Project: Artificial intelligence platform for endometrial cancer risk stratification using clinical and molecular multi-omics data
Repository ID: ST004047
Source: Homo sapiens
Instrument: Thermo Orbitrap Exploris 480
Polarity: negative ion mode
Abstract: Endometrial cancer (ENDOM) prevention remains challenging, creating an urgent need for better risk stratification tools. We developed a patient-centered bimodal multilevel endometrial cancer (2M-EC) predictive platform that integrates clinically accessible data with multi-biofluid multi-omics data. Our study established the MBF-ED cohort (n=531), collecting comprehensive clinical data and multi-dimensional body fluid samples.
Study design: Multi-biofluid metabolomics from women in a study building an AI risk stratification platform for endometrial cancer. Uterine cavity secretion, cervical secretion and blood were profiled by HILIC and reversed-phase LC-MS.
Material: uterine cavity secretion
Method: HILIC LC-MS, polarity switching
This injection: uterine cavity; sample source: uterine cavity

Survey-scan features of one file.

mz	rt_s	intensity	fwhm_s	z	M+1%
262.880	28	9.7e6	3	-	-
236.096	28	9.6e6	3	-	-
226.978	28	9.5e6	3	-	-
69.999	28	8.4e6	4	-	-
129.056	28	6.5e7	4	1	8
374.273	28	3.7e7	3	1	25
401.284	28	2.5e7	4	1	22
399.221	28	1.6e7	3	1	25
196.011	28	1.0e7	4	-	-
264.934	28	3.9e6	4	-	-
346.242	29	5.6e7	3	1	22
373.253	29	3.1e7	3	1	23
448.649	29	1.8e7	5	-	-
360.258	29	6.6e6	3	-	-
359.238	29	4.0e6	3	-	-
245.067	29	3.9e6	4	-	-
115.040	30	1.4e8	3	-	-
318.211	30	1.0e7	3	-	-
332.226	30	8.0e6	3	1	34
371.190	30	7.3e6	3	1	28
477.163	30	6.3e6	2	-	-
207.103	30	6.0e6	3	-	-
699.477	30	3.9e6	3	1	49
316.739	30	8.4e7	3	-	-
238.077	30	6.1e7	3	2	25
205.160	30	3.0e7	3	1	15
383.153	30	2.8e7	3	1	16
459.327	30	1.7e7	3	1	39
274.192	30	1.7e7	4	1	15
233.155	30	1.3e7	3	-	-
429.116	30	6.6e6	3	-	-
239.075	30	6.3e6	3	-	-
403.264	30	6.2e6	2	-	-
124.991	30	4.9e6	3	-	-
290.179	30	4.7e6	2	-	-
277.166	31	1.5e8	3	1	13
215.838	31	7.8e7	4	1	1
114.936	31	5.6e7	3	-	-
374.245	31	3.8e7	2	1	23
318.737	31	3.7e7	4	-	-
239.085	31	3.5e7	3	2	26
219.175	31	3.4e7	3	1	15
116.934	31	2.6e7	3	-	-
337.275	31	2.0e7	3	-	-
116.929	31	1.3e7	4	-	-
363.185	31	1.3e7	3	-	-
211.134	31	8.1e6	2	-	-
223.028	31	6.9e6	3	-	-
381.195	31	6.2e6	2	-	-
91.030	31	6.0e6	3	-	-
225.128	31	5.8e6	2	-	-
233.103	31	5.4e6	2	-	-
199.007	31	5.2e6	3	-	-
211.113	31	5.1e6	2	-	-
337.133	31	4.9e6	2	-	-
279.233	31	4.8e6	3	-	-
405.672	32	1.4e7	3	-	-
407.670	32	1.3e7	3	-	-
306.769	32	1.2e7	3	-	-
304.770	32	1.2e7	3	-	-
119.976	32	1.1e7	5	-	-
309.244	32	8.4e6	2	-	-
207.012	32	8.4e6	3	-	-
227.997	32	6.0e6	4	-	-
385.169	32	6.0e6	5	-	-
524.167	32	4.7e6	3	1	36
158.061	32	4.3e6	4	-	-
472.347	32	3.8e6	2	-	-
110.976	32	4.3e7	5	-	-
248.133	32	3.5e7	3	1	13
219.990	32	1.1e7	3	-	-
275.144	32	8.5e6	3	-	-
211.883	32	7.6e6	4	-	-
297.244	32	7.2e6	3	1	17
279.813	33	6.3e7	3	-	-
226.830	33	3.1e7	6	-	-
413.200	33	1.8e7	4	1	21
188.039	34	2.8e7	3	1	7
269.212	34	1.3e7	3	1	16
313.119	34	1.1e7	3	1	14
101.024	34	9.8e6	4	1	6
146.966	34	6.3e6	4	-	-
234.117	34	5.5e6	3	-	-
307.028	34	5.3e6	3	-	-
410.237	34	5.1e6	3	-	-
180.034	34	3.7e7	3	1	6
390.269	34	2.1e7	3	1	23
388.253	34	1.7e7	3	-	-
228.070	34	1.5e7	3	-	-
386.237	34	1.3e7	3	1	22
293.161	34	1.0e7	3	1	16
473.218	34	5.1e6	3	1	26
735.496	34	4.2e6	3	-	-
737.513	34	4.1e6	3	1	49
362.237	35	2.2e7	3	1	19
449.131	35	1.5e7	3	1	21
709.481	35	1.4e7	3	1	45
711.496	35	1.0e7	3	1	46
171.012	35	6.0e6	3	-	-
137.024	35	4.1e6	3	-	-
156.996	36	2.9e8	3	1	7
224.062	36	2.3e8	4	2	22
200.014	36	1.1e8	3	1	6
685.481	36	2.1e7	3	1	41
206.086	36	1.9e7	3	-	-
225.060	36	1.8e7	4	2	22
351.163	36	1.1e7	3	1	21
687.496	36	8.9e6	3	1	34
174.023	36	8.2e6	3	-	-
249.019	36	8.2e6	3	-	-
226.029	36	7.2e6	3	-	-
93.035	36	7.0e6	3	-	-
121.030	36	6.9e6	3	-	-
135.045	36	6.4e6	3	-	-
204.981	36	4.0e6	3	-	-
415.216	36	3.9e6	3	1	26
119.976	36	2.4e7	5	-	-
316.188	36	1.6e7	3	1	15
232.059	36	1.2e7	3	2	30
251.114	36	9.4e6	3	-	-
142.958	36	7.2e6	3	-	-
79.957	36	6.8e6	9	-	-
226.181	36	6.7e6	3	-	-
112.988	36	4.8e6	9	-	-
233.096	36	4.1e6	3	-	-
389.343	36	3.8e6	3	-	-
865.502	37	4.5e7	4	1	55
225.070	37	4.3e7	3	2	21
196.911	37	2.5e7	3	-	-
867.516	37	2.2e7	4	1	53
869.532	37	1.3e7	4	1	46
871.546	37	5.3e6	4	1	41
214.029	37	4.9e6	3	-	-
291.233	37	4.5e6	2	-	-
391.359	37	4.4e6	4	1	23
87.009	38	1.2e8	4	1	4
365.343	38	6.3e7	3	1	27
841.502	38	2.3e7	4	1	48
359.296	38	2.2e7	3	1	24
843.517	38	1.7e7	5	1	52
192.070	38	1.6e7	3	-	-
435.347	38	1.4e7	3	1	27
845.532	38	1.2e7	5	1	50
357.280	38	7.4e6	3	-	-
387.327	38	7.4e6	3	-	-
437.364	38	7.3e6	3	-	-
361.312	38	5.0e6	3	-	-
367.360	38	4.4e6	3	-	-
114.020	38	4.0e6	7	-	-
331.264	38	1.7e8	3	1	24
337.311	38	3.5e7	3	1	25
363.327	38	1.8e7	3	1	28
333.280	38	1.6e7	3	1	23
294.620	38	1.3e7	3	2	30
263.023	38	1.3e7	3	-	-
385.169	38	1.2e7	3	-	-
339.327	38	1.1e7	3	-	-
228.045	38	9.6e6	3	-	-
95.952	38	9.5e6	5	-	-
335.296	38	7.8e6	3	-	-
112.955	38	5.6e6	4	-	-
329.249	39	1.1e8	3	1	27
819.517	39	7.5e7	5	1	52
817.502	39	5.7e7	5	1	49
309.280	39	4.4e7	3	1	20
795.517	39	4.2e7	5	1	50
311.296	39	3.2e7	3	1	22
194.046	39	2.2e7	2	-	-
267.114	39	1.6e7	3	1	17
357.109	39	4.3e6	6	-	-
303.233	40	1.4e9	3	1	22
327.233	40	5.2e8	3	1	25
305.249	40	1.8e8	3	1	22
771.517	40	6.1e7	4	1	42
769.502	40	4.9e7	4	1	48
307.264	40	4.8e7	3	1	21
793.502	40	3.9e7	5	1	48
797.532	40	1.9e7	5	1	43
381.337	40	1.6e7	3	-	-
259.243	40	8.1e6	3	-	-
297.280	40	7.0e6	3	-	-
295.264	40	6.0e6	3	-	-
791.486	40	4.3e6	4	1	60
283.264	40	2.3e9	3	1	19
281.248	40	1.8e9	3	1	20
189.034	40	6.7e7	3	-	-
301.217	40	3.9e7	3	1	25
773.531	40	2.3e7	4	1	50
122.976	40	2.0e7	5	-	-
411.384	40	1.9e7	3	-	-
293.179	40	7.2e6	2	-	-
767.484	40	6.8e6	3	-	-
423.384	40	5.2e6	3	-	-
279.233	41	1.6e9	3	1	20
533.143	41	5.3e8	3	1	24
269.249	41	1.1e8	3	1	17
178.054	41	6.4e7	3	-	-
246.075	41	5.1e7	3	2	19
433.345	41	4.1e7	3	-	-
149.987	41	3.6e7	5	-	-
119.976	41	3.5e7	5	-	-
267.233	41	1.8e7	3	-	-
409.368	41	1.5e7	3	-	-
397.368	41	1.2e7	3	-	-
745.502	41	1.1e7	3	1	37
260.096	41	8.1e6	4	-	-
167.979	41	5.6e6	4	-	-
421.368	41	5.5e6	2	-	-
407.353	41	4.8e6	2	-	-
315.099	41	4.7e6	3	-	-
255.233	42	4.2e9	3	1	18
405.314	42	3.0e8	3	1	23
565.495	42	2.1e8	2	1	41
253.217	42	1.8e8	3	1	18
175.018	42	1.3e8	2	-	-
277.217	42	1.3e8	3	1	17
593.526	42	4.9e7	3	1	41
345.231	42	3.6e7	3	-	-
591.510	42	3.1e7	3	-	-
750.507	42	3.0e7	2	1	43
372.250	42	2.2e7	3	-	-
613.494	42	1.9e7	2	1	36
403.262	42	1.6e7	4	-	-
776.523	42	1.4e7	3	-	-
774.505	42	7.5e6	2	-	-
80.965	42	7.2e6	6	-	-
327.290	42	4.9e6	5	-	-
377.282	42	9.3e8	3	1	21
309.255	42	1.5e8	3	1	17
369.276	42	1.2e8	3	-	-
241.217	42	1.1e8	3	-	-
299.259	42	6.5e7	3	-	-
375.230	42	2.6e7	2	-	-
297.243	42	2.2e7	5	-	-
251.202	42	1.2e7	3	-	-
347.229	42	9.3e6	3	-	-
208.029	42	9.3e6	3	-	-
764.524	42	9.1e6	3	-	-
349.251	43	2.0e9	3	1	20
271.228	43	2.7e8	3	1	18
225.186	43	3.0e7	2	-	-
371.172	43	2.5e7	2	-	-
387.184	43	1.5e7	3	-	-
398.273	43	1.2e7	3	1	17
198.041	43	1.1e7	2	-	-
790.502	43	7.8e6	3	-	-
313.238	43	6.3e6	3	-	-
79.957	43	6.1e6	4	-	-
206.049	43	5.3e6	4	-	-
216.045	43	4.3e6	4	-	-
321.220	44	2.0e9	3	1	18
391.225	44	2.3e7	3	-	-
213.186	44	1.3e7	2	-	-
209.095	44	1.1e7	3	-	-
379.215	44	1.0e7	3	-	-
129.056	44	2.2e9	3	1	7
333.185	44	3.4e8	3	1	17
360.196	44	2.9e8	3	1	18
199.170	44	1.7e8	2	1	12
279.614	44	3.3e7	3	2	33
773.531	44	1.2e7	4	1	51
197.155	44	7.6e6	2	-	-
783.517	44	4.9e6	3	-	-
78.919	45	2.2e8	2	-	-
370.279	45	1.0e8	3	1	25
342.247	45	6.7e7	2	-	-
280.622	45	4.2e7	2	-	-
747.518	45	3.4e7	2	1	51
178.054	45	2.6e7	3	-	-
407.257	45	2.1e7	2	-	-
164.035	45	1.5e7	3	-	-
769.502	45	1.3e7	2	-	-
164.072	45	1.2e7	2	-	-
208.061	45	1.1e7	2	-	-
309.171	45	5.5e6	5	-	-
313.119	45	4.5e6	3	-	-
319.228	45	4.4e6	7	-	-
115.040	46	3.4e8	3	1	6
80.917	46	2.7e8	3	-	-
243.044	46	1.0e8	2	-	-
171.139	46	1.0e8	2	-	-
157.123	46	4.6e7	2	1	12
557.458	46	4.3e7	2	1	42
169.123	46	2.2e7	4	-	-
559.473	46	1.7e7	2	1	37
501.395	46	1.4e7	2	-	-
72.993	46	1.3e7	3	-	-
295.228	46	1.2e7	5	-	-
391.286	46	1.2e7	2	1	33
503.411	46	1.2e7	2	-	-
449.364	46	1.1e7	3	1	37
473.364	46	1.1e7	2	1	37
269.212	46	8.9e6	3	-	-
274.039	46	8.8e6	2	-	-
293.177	46	7.9e6	5	-	-
337.215	46	7.6e6	2	-	-
549.453	46	7.1e6	2	-	-
475.380	46	7.0e6	2	-	-
187.134	46	6.6e6	2	-	-
241.181	46	6.3e6	2	-	-
124.007	46	5.7e6	3	-	-
334.726	46	5.2e6	11	-	-
293.212	46	4.9e6	3	-	-
185.118	46	4.7e6	2	-	-
183.139	46	4.6e6	5	-	-
279.197	46	4.6e6	2	-	-
561.488	46	4.1e6	3	-	-
78.919	46	2.6e8	9	-	-
143.108	46	8.5e7	2	-	-
593.479	46	3.8e7	2	1	36
445.333	46	3.1e7	3	1	32
134.061	46	2.6e7	2	-	-
509.288	46	2.5e7	2	-	-
595.494	46	2.2e7	2	1	47
573.452	46	2.1e7	3	1	35
507.273	46	2.0e7	2	-	-
357.258	46	1.8e7	2	-	-
447.348	46	1.8e7	3	1	32
385.289	46	1.8e7	2	-	-
591.463	46	1.8e7	4	1	42
575.468	46	1.6e7	3	1	43
517.390	46	1.5e7	3	1	38
465.359	46	1.4e7	2	-	-
555.272	46	1.3e7	2	-	-
467.374	46	1.3e7	2	-	-
539.432	46	1.3e7	2	-	-
537.416	46	1.2e7	2	-	-
149.061	46	1.2e7	2	-	-
519.406	46	1.2e7	3	1	37
463.344	46	1.0e7	2	-	-
491.375	46	1.0e7	2	-	-
493.390	46	9.9e6	2	-	-
311.223	46	9.8e6	3	-	-
464.279	46	9.1e6	2	-	-
521.421	46	8.5e6	2	-	-
498.290	46	7.2e6	2	-	-
209.155	46	7.0e6	3	-	-
489.359	46	7.0e6	2	-	-
577.484	46	6.8e6	3	-	-
287.223	46	6.8e6	3	-	-
129.092	46	6.7e6	3	-	-
480.274	46	6.7e6	2	-	-
495.406	46	6.0e6	2	-	-
332.728	46	5.7e6	11	-	-
589.448	46	5.6e6	2	-	-
315.254	46	5.4e6	4	-	-
437.327	46	5.2e6	2	-	-
327.181	46	5.2e6	5	-	-
545.421	46	5.1e6	2	-	-
547.437	46	5.0e6	2	-	-
429.301	46	4.7e6	3	-	-
211.134	46	4.7e6	3	-	-
439.343	46	4.7e6	2	-	-
253.144	46	4.2e6	2	-	-
840.576	47	4.7e7	2	1	51
816.576	47	4.4e7	2	1	51
742.539	47	2.4e7	2	1	51
842.590	47	2.4e7	2	-	-
834.529	47	1.9e7	3	1	53
746.513	47	1.6e7	3	-	-
767.542	47	1.5e7	2	-	-
868.607	47	1.5e7	2	-	-
844.606	47	1.2e7	2	1	40
738.508	47	1.0e7	4	-	-
770.569	47	6.3e6	2	1	43
867.595	47	6.3e6	2	-	-
792.554	47	6.1e6	2	1	45
740.523	47	5.2e6	4	-	-
769.557	47	5.0e6	2	-	-
824.582	47	4.6e6	2	-	-
870.621	47	4.4e6	2	1	36
838.559	47	4.2e6	3	1	60
810.529	48	1.9e7	3	1	49
885.549	48	1.3e7	3	1	49
329.190	48	5.0e6	4	1	26
80.917	48	1.8e8	5	-	-
72.993	50	1.8e7	7	-	-
89.024	50	6.4e6	5	-	-
140.986	51	1.4e7	7	-	-
194.013	54	6.1e7	11	1	5
210.008	54	6.9e6	9	1	6
129.056	54	2.2e8	7	-	-
370.279	55	1.6e7	5	1	24
150.023	56	1.7e7	14	1	7
101.061	56	4.8e6	7	-	-
342.247	56	1.6e7	5	1	24
72.993	56	1.1e7	9	-	-
273.171	56	5.8e6	3	-	-
143.108	57	2.5e7	8	1	9
243.044	57	1.4e7	8	1	10
183.030	57	6.8e6	13	1	10
115.040	58	8.7e7	9	1	6
273.034	58	7.3e6	4	-	-
207.008	59	2.5e7	16	1	6
179.997	59	1.8e7	17	1	5
557.457	59	6.9e6	9	1	42
149.061	59	6.0e6	4	1	8
385.289	60	6.2e6	5	1	23
593.479	60	3.9e6	11	1	40
103.004	60	3.8e6	13	-	-
